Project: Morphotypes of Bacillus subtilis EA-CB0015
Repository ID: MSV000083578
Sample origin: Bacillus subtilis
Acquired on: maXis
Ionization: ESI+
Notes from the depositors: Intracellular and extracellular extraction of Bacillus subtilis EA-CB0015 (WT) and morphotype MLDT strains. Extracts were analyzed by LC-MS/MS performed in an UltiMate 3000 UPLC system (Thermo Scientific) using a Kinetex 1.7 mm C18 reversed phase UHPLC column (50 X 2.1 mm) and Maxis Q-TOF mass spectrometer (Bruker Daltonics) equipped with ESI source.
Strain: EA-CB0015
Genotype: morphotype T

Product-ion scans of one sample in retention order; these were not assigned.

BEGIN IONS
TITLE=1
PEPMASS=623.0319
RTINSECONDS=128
125.9932 4
245.9371 3
274.9278 3
287.9465 6
289.9424 7
290.9243 3
291.9372 4
311.9478 4
329.9581 4
331.9524 14
333.9482 4
351.9586 9
353.9550 5
373.9618 5
393.9695 26
395.9645 4
413.9759 15
415.9713 13
416.9623 3
455.9864 22
457.9838 6
475.9930 24
477.9879 38
478.9895 5
540.0052 100
541.0076 12
558.0162 37
559.0188 4
623.0314 91
END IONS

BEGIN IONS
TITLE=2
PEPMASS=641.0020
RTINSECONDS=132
152.0586 6
168.0004 5
189.0756 6
235.1303 5
336.0542 4
355.2129 5
394.9481 7
402.8283 4
519.9821 5
538.0145 7
540.0086 10
562.0128 8
562.4012 5
582.0138 8
602.0282 100
603.0342 14
604.0052 5
619.9668 6
END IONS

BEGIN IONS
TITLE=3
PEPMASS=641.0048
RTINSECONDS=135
269.9407 6
287.9438 5
302.1253 5
303.0080 6
331.9589 5
338.1073 5
349.9863 5
366.9429 5
371.8549 5
519.0055 6
538.0086 5
539.9940 5
581.8916 6
582.0312 6
602.0273 100
602.1356 6
602.8289 6
603.0307 20
604.0555 5
622.0483 5
626.0103 5
637.9556 5
END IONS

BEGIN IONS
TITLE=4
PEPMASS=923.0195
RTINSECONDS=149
235.0079 3
279.0915 5
301.0719 100
302.0771 23
303.0686 9
323.0734 3
552.1149 3
622.0196 4
644.0189 3
669.7753 3
679.9528 4
789.9910 5
923.0142 30
END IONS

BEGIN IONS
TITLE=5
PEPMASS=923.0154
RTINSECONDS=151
301.0206 6
301.0722 100
302.0703 13
303.0649 8
923.0056 18
END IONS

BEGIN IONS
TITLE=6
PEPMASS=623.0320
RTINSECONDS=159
125.9940 5
269.9370 4
287.9458 6
289.9418 8
290.9287 5
291.9362 5
309.9531 3
329.9573 5
331.9525 13
333.9483 4
349.9647 3
351.9584 12
353.9561 6
373.9630 4
391.9721 4
393.9695 28
395.9671 5
411.9804 3
413.9746 15
415.9721 16
455.9856 22
457.9825 8
475.9931 25
477.9874 41
478.9866 6
540.0060 100
541.0065 12
558.0160 38
559.0199 6
623.0325 87
END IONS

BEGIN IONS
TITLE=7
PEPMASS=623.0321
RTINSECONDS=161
125.9933 4
269.9363 5
287.9471 5
289.9430 8
290.9261 4
291.9377 4
311.9478 4
329.9569 4
331.9536 12
333.9490 4
349.9643 4
351.9582 9
353.9525 5
373.9616 4
393.9697 26
395.9642 5
413.9758 16
415.9723 15
455.9865 20
457.9815 6
475.9919 21
477.9892 45
478.9862 4
540.0052 100
541.0090 12
558.0157 35
559.0247 4
623.0315 87
END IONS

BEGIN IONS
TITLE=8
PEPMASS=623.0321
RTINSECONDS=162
125.9936 4
248.9809 4
269.9360 5
287.9458 6
289.9423 7
290.9253 5
291.9397 4
329.9562 4
331.9518 14
333.9479 6
351.9558 11
353.9520 5
371.9641 4
373.9627 5
391.9717 4
393.9687 26
395.9670 6
413.9723 16
415.9707 15
455.9859 22
457.9837 7
475.9926 25
477.9884 41
478.9854 5
540.0054 100
541.0096 13
558.0167 38
559.0184 4
623.0325 96
END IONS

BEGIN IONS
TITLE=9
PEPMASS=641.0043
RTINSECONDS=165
145.9972 6
153.1064 5
168.1026 8
174.1310 5
177.0354 6
264.0962 5
309.1271 5
369.0100 5
379.0964 4
384.1548 5
393.9715 6
425.2463 6
437.9057 6
455.9805 4
520.0013 5
539.9914 6
542.0049 5
562.0010 6
582.0039 7
602.0204 100
603.0204 14
619.9506 4
623.7418 4
640.9980 11
END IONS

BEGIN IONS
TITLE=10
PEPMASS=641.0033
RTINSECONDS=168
136.0652 7
186.0889 5
241.0536 5
263.1423 6
276.1377 5
316.1970 6
337.0956 6
394.9499 6
416.0041 6
440.2135 7
453.9963 7
504.9998 6
519.0126 5
521.7305 6
534.1876 6
540.0089 21
562.0045 7
581.9490 6
582.0124 16
597.9639 5
601.9388 6
602.0208 100
602.2009 7
603.0262 27
607.0325 7
622.0300 6
637.9611 5
641.0012 8
END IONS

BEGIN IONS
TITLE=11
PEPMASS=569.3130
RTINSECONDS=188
149.0100 6
157.1037 5
159.0954 5
171.0645 7
172.1117 5
175.0728 5
183.0959 6
185.1644 29
189.0948 6
198.1593 6
203.1026 5
237.0285 7
245.1200 7
254.1612 5
278.0971 5
279.0299 5
358.1134 5
368.9926 5
409.2017 5
453.0603 5
490.0134 6
569.3127 100
END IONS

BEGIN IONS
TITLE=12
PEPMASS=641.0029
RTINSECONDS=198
139.0093 6
171.9569 5
188.9584 5
233.0705 6
292.0507 5
331.0365 4
348.8136 5
373.1659 5
381.0043 6
393.9649 9
410.9361 5
441.1745 4
484.8970 7
541.9995 9
582.0225 13
582.7089 6
601.9363 8
602.0235 100
603.0182 28
619.9650 7
622.0239 10
641.0082 18
END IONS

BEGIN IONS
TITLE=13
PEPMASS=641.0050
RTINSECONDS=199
173.0526 6
250.9858 5
287.8997 5
352.9807 5
373.9804 6
455.9809 6
476.9996 6
520.8591 5
538.0162 6
539.9395 5
539.9951 11
542.9979 6
560.9900 6
577.9388 6
582.0057 6
601.9454 6
602.0226 100
603.0239 13
605.0115 5
606.5831 5
617.9393 5
617.9948 8
622.0256 10
641.0128 8
END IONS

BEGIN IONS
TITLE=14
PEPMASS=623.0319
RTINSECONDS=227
125.9946 4
267.9392 4
269.9353 4
287.9463 5
289.9442 7
290.9262 5
291.9409 4
329.9548 4
331.9512 12
351.9602 11
353.9554 6
373.9639 4
393.9677 23
395.9644 6
411.9808 4
413.9734 16
415.9707 17
455.9861 19
457.9801 8
475.9926 26
477.9890 40
478.9845 6
540.0043 100
541.0065 12
558.0154 36
559.0181 4
623.0309 92
END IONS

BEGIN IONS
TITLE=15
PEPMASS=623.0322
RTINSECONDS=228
204.9739 4
269.9362 5
274.9304 3
287.9456 6
289.9425 9
290.9267 5
291.9394 6
292.9237 3
311.9492 3
329.9582 5
331.9537 13
333.9497 4
349.9629 3
351.9595 9
352.9454 4
353.9538 5
371.9663 3
373.9633 4
393.9682 24
395.9677 4
413.9752 16
415.9718 14
455.9864 20
457.9826 7
475.9930 26
477.9885 39
478.9875 5
540.0053 100
541.0079 12
558.0170 31
559.0191 4
623.0323 86
END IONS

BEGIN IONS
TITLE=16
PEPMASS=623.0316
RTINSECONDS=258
125.9939 4
204.9742 3
269.9359 6
287.9473 5
289.9432 8
290.9277 5
291.9401 5
309.9538 3
311.9468 4
329.9583 4
331.9520 12
333.9478 4
349.9613 4
351.9594 11
353.9534 4
393.9691 24
395.9639 5
413.9746 16
415.9706 14
455.9859 19
457.9857 6
475.9924 21
477.9889 38
478.9865 4
540.0047 100
541.0053 11
558.0162 34
559.0206 4
623.0319 84
END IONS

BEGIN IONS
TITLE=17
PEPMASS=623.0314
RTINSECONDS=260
204.9744 4
247.9298 3
269.9353 5
287.9469 6
289.9430 7
290.9259 4
291.9358 4
311.9468 4
329.9590 4
331.9519 12
351.9585 8
353.9532 6
373.9639 4
393.9683 20
395.9636 4
413.9746 15
415.9713 14
455.9856 19
457.9807 6
475.9918 23
477.9869 42
478.9855 4
540.0054 100
541.0093 14
558.0164 35
559.0192 4
623.0321 88
END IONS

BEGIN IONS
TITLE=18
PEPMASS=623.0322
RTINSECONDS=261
269.9369 4
287.9446 5
289.9434 5
290.9278 4
291.9377 4
331.9534 12
351.9594 8
353.9529 5
373.9665 4
393.9690 21
395.9661 5
413.9752 15
415.9715 14
455.9868 18
457.9834 5
475.9935 21
477.9883 38
478.9854 6
540.0061 99
541.0078 10
558.0168 31
559.0128 4
623.0319 100
END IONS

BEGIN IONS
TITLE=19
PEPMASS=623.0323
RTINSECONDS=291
204.9752 3
269.9348 4
287.9474 4
289.9416 6
290.9271 3
291.9390 4
309.9504 4
329.9584 4
331.9524 12
349.9622 4
351.9592 8
353.9562 5
373.9633 5
393.9687 22
395.9655 6
413.9759 15
415.9739 13
455.9868 18
457.9832 6
475.9934 20
477.9884 36
478.9830 4
540.0051 100
541.0080 11
558.0165 36
559.0235 3
623.0322 91
END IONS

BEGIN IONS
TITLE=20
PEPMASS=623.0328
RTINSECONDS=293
125.9942 4
245.9367 3
289.9424 7
290.9249 5
291.9364 4
331.9537 15
351.9577 10
352.9441 4
353.9521 5
373.9619 4
393.9680 22
395.9624 5
413.9749 15
415.9702 14
455.9858 21
457.9787 8
475.9925 23
477.9881 37
478.9818 5
493.9997 4
540.0044 99
541.0068 13
558.0155 34
559.0225 4
623.0316 100
END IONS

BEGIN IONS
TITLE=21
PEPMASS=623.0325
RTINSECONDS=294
125.9952 5
248.9776 4
269.9375 5
287.9471 5
289.9419 9
290.9291 4
291.9384 4
309.9489 4
329.9621 4
331.9518 16
333.9485 5
349.9621 4
351.9596 10
353.9546 6
373.9659 5
391.9733 4
393.9684 24
395.9673 5
413.9761 14
415.9707 17
455.9862 22
457.9825 6
475.9932 27
477.9890 40
478.9843 5
540.0056 97
541.0060 13
558.0150 35
559.0189 4
623.0320 100
END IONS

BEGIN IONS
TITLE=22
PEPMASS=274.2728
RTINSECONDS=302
100.0807 3
102.0840 2
106.0898 5
118.0817 1
178.9329 1
187.0905 1
195.1362 1
212.2376 4
213.2332 1
225.1755 1
230.2515 3
254.2459 22
255.2503 8
256.2618 24
257.2672 4
272.2588 5
274.2719 100
END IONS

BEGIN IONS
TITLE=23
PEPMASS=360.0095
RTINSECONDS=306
95.0897 4
106.0538 13
118.0807 4
132.1053 4
164.0428 3
168.8633 3
207.9826 4
212.2380 31
253.2258 5
256.2621 62
257.2683 4
258.9229 4
271.2299 7
274.9853 4
300.2527 7
300.2876 100
301.2954 7
333.1873 3
340.2407 3
341.1139 4
344.2813 4
344.3239 8
END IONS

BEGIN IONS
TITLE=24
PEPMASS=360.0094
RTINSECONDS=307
95.0956 7
106.0541 14
109.1003 5
121.1054 12
132.1059 6
133.0927 6
137.1430 6
147.1186 10
149.1292 8
155.0762 5
169.0658 5
175.1520 10
194.1387 6
202.1061 6
207.2096 7
212.0592 5
212.2084 5
212.2365 17
218.1996 6
235.2060 7
253.2156 6
256.2620 70
257.2728 6
265.1414 5
271.2145 6
274.2810 7
284.1817 7
294.2504 17
300.2874 100
301.2894 12
315.1306 5
317.2029 6
319.1820 5
329.2197 5
339.2231 8
340.2483 14
END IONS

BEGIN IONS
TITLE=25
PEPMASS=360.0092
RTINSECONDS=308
98.0733 8
106.0537 12
107.0368 7
109.1053 10
110.9482 6
119.0034 7
120.0676 8
123.1174 6
166.0659 7
169.9860 8
176.1286 6
177.1007 8
198.0664 8
207.2133 6
212.2335 22
231.8081 9
256.2631 100
257.2534 8
259.1194 7
270.9849 7
292.9204 11
294.2379 8
296.9834 8
300.2893 90
315.1140 13
327.1473 7
340.2465 8
341.2370 7
END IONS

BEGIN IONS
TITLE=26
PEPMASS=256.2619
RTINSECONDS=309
105.0787 6
212.2422 6
244.8474 5
256.2615 100
END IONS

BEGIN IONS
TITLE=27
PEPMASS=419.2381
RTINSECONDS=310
126.0518 5
159.0354 4
161.0179 6
208.1468 12
209.1264 6
289.1092 4
292.2056 15
293.1826 14
302.1829 20
305.0484 4
307.0821 3
370.8386 3
376.2581 100
377.2597 17
394.2598 10
396.2809 4
398.2892 4
END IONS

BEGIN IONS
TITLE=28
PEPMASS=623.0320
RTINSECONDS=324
269.9346 4
287.9477 4
289.9409 6
331.9509 12
333.9475 3
351.9596 8
353.9561 4
373.9638 4
393.9708 22
395.9650 4
413.9745 13
415.9708 15
455.9862 21
457.9823 8
475.9939 22
477.9887 36
478.9892 4
540.0058 100
541.0069 11
558.0165 29
623.0316 97
END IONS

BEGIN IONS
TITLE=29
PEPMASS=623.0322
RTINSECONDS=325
125.9954 4
245.9372 4
269.9387 4
287.9451 6
289.9428 8
290.9273 4
291.9393 6
309.9505 4
329.9584 5
331.9526 15
349.9600 4
351.9589 13
352.9434 4
353.9520 5
391.9746 4
393.9695 28
395.9655 4
411.9799 4
413.9763 14
415.9695 13
455.9849 21
457.9836 7
475.9915 27
477.9873 40
478.9861 5
540.0063 100
541.0075 14
558.0157 35
559.0206 4
623.0314 95
END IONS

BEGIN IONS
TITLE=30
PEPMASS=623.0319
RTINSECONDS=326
125.9939 5
269.9357 7
287.9455 5
289.9411 7
290.9271 8
291.9373 4
311.9464 3
329.9571 5
331.9525 12
333.9469 4
349.9628 4
351.9572 9
352.9471 4
353.9522 5
373.9594 5
391.9728 4
393.9691 25
395.9678 5
413.9753 16
415.9731 15
455.9871 23
457.9836 7
475.9926 26
477.9883 43
478.9920 5
540.0054 100
541.0063 12
558.0164 33
559.0186 4
623.0316 83
END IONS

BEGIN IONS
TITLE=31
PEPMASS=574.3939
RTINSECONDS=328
105.0789 6
111.0862 7
155.0645 10
173.0809 32
194.0335 7
206.9624 5
256.2129 5
256.2603 100
257.2614 5
258.2709 8
258.8172 5
295.0853 5
345.1482 19
356.9836 6
384.3082 5
384.9980 5
409.8210 5
437.1931 5
440.8961 6
457.1543 5
530.6995 5
540.0020 5
572.0344 6
END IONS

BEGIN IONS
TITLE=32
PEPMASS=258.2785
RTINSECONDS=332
143.0881 4
178.0039 3
189.0380 3
191.0582 3
192.0433 3
240.0865 3
240.2645 16
258.2766 100
END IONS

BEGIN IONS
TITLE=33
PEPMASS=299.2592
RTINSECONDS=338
100.0786 6
106.0893 8
112.0783 4
172.0849 5
191.0246 6
219.0482 5
223.0349 4
282.2783 100
283.1601 5
283.2797 16
END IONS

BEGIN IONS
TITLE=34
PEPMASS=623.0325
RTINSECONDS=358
125.9939 4
248.9790 3
269.9361 4
287.9454 5
289.9419 9
290.9252 3
291.9383 4
309.9508 4
329.9580 5
331.9518 14
333.9483 5
349.9617 4
351.9602 12
352.9448 5
353.9541 5
371.9626 4
373.9618 4
391.9707 4
393.9690 29
395.9644 6
411.9818 3
413.9770 16
415.9718 16
416.9574 3
455.9871 22
457.9814 6
475.9912 28
477.9882 42
478.9822 6
540.0049 100
541.0090 10
558.0151 38
559.0270 3
623.0316 87
END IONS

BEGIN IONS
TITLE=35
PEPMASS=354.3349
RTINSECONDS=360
98.0661 4
98.9736 5
101.9543 6
106.0592 5
124.0781 5
133.1011 5
154.1576 7
189.0767 4
229.0943 5
255.2273 12
256.2202 6
281.1722 5
310.3077 9
317.0065 6
331.2354 4
336.3288 8
352.3510 5
354.3318 100
END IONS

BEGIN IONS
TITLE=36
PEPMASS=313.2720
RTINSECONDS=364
95.0916 20
96.0755 22
109.0658 17
109.1065 59
130.1610 20
135.0789 20
139.0164 19
150.9776 17
157.9937 20
164.9902 54
172.9540 19
174.1870 75
175.1638 20
182.9231 19
184.2032 28
186.0883 27
188.9197 69
190.9361 29
202.2195 61
205.9119 16
206.9324 20
214.9389 35
229.9571 20
230.9333 22
232.9467 19
244.9493 100
245.9578 22
246.9568 28
313.2750 59
END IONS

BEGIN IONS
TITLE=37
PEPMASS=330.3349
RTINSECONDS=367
102.0954 1
106.0922 7
128.1083 1
148.9880 1
185.0403 1
215.0609 1
230.2389 1
233.0649 1
268.3076 1
271.1665 1
284.2964 1
286.3067 2
287.3157 1
295.3305 1
312.3230 14
313.3280 4
330.3336 100
END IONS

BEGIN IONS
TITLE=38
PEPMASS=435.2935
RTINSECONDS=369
101.1005 5
107.0722 5
111.0490 8
113.0602 5
114.0695 3
127.0780 13
145.1241 8
155.0728 100
156.0778 7
157.0893 16
163.1338 7
173.0810 19
217.1061 4
317.2008 5
END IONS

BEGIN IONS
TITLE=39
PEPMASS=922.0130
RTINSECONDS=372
107.9737 5
195.0126 3
239.2421 3
257.1042 3
274.1170 4
316.1574 3
350.0360 3
380.1314 3
435.7146 4
454.9469 3
499.0886 3
574.1986 3
575.0348 3
644.0103 12
646.0171 3
677.9758 5
789.9761 3
790.9588 3
922.0095 100
END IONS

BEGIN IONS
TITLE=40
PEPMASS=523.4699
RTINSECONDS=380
109.1041 5
137.0118 3
176.9936 35
195.0020 100
196.0045 9
211.0415 3
212.2072 4
221.1310 3
238.9713 3
256.2661 4
269.0361 15
283.1716 3
327.2888 42
328.2923 17
333.8563 3
367.2867 5
429.2433 7
430.2421 4
504.2732 4
521.2899 25
523.4680 8
END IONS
